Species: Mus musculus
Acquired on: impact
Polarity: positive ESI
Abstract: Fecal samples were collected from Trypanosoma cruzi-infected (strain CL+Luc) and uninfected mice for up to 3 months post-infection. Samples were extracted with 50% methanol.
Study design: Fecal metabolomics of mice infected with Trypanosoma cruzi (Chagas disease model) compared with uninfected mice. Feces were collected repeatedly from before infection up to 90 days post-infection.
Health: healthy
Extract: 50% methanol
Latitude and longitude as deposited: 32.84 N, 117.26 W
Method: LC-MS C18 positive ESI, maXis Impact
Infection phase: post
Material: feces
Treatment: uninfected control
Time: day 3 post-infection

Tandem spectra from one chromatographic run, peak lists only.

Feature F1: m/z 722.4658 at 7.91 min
(103.0436,2) (117.0952,10) (157.1074,3) (157.1274,3) (175.1349,6) (186.1263,2) (233.1773,3) (319.1365,2) (667.3799,2) (722.4655,100)

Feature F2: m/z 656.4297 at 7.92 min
(87.0489,2) (103.0443,3) (117.0957,6) (175.1352,3) (487.3329,1) (535.3163,2) (620.4166,3) (620.9103,2) (651.3954,2) (656.4245,100)

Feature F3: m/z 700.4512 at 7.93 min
(103.0447,2) (117.0944,5) (157.1059,2) (175.1364,5) (233.1763,3) (333.1542,3) (507.2792,2) (565.3199,2) (681.4002,2) (700.4493,100)

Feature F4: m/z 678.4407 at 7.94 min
(103.0436,2) (117.0949,4) (157.1259,2) (175.1356,5) (233.1799,2) (313.2014,3) (389.2532,2) (405.2138,3) (463.2563,2) (678.4380,100)

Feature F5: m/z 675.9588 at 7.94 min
(103.0429,35) (117.0956,87) (157.1087,41) (175.1361,100) (233.1770,60) (347.1705,34) (521.2954,46) (579.3323,35) (637.3727,45) (672.4530,42)

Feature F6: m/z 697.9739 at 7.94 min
(99.0849,23) (117.0951,80) (175.1378,37) (233.1780,21) (367.1970,45) (507.2817,20) (623.3682,28) (681.4048,25) (694.4623,100) (694.9639,55)

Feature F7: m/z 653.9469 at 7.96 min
(99.0862,37) (117.0949,100) (175.1351,85) (233.1761,57) (361.1851,48) (389.2487,38) (419.2228,49) (477.2673,55) (593.3522,39) (650.4342,41)

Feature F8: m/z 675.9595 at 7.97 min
(103.0436,65) (117.0957,100) (157.1085,44) (175.1360,84) (405.2073,41) (579.3331,42) (637.3772,49) (649.4379,41) (672.4456,83) (672.9534,40)

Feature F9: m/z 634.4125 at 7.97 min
(103.0421,2) (117.0950,7) (175.1364,3) (233.1784,3) (375.2051,2) (433.2448,3) (491.2851,2) (549.3248,2) (605.4086,2) (634.4105,100)

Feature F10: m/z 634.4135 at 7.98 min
(87.0505,2) (103.0440,2) (117.0953,5) (175.1369,3) (375.2001,2) (433.2426,3) (605.4062,4) (605.9097,2) (607.3651,3) (634.4116,100)

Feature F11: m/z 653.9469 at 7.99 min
(103.0447,30) (117.0963,100) (175.1373,73) (233.1775,37) (361.1808,29) (389.2499,35) (447.2930,31) (477.2685,44) (650.4393,43) (651.3922,50)

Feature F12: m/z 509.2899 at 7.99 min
(133.0906,5) (509.2894,100)
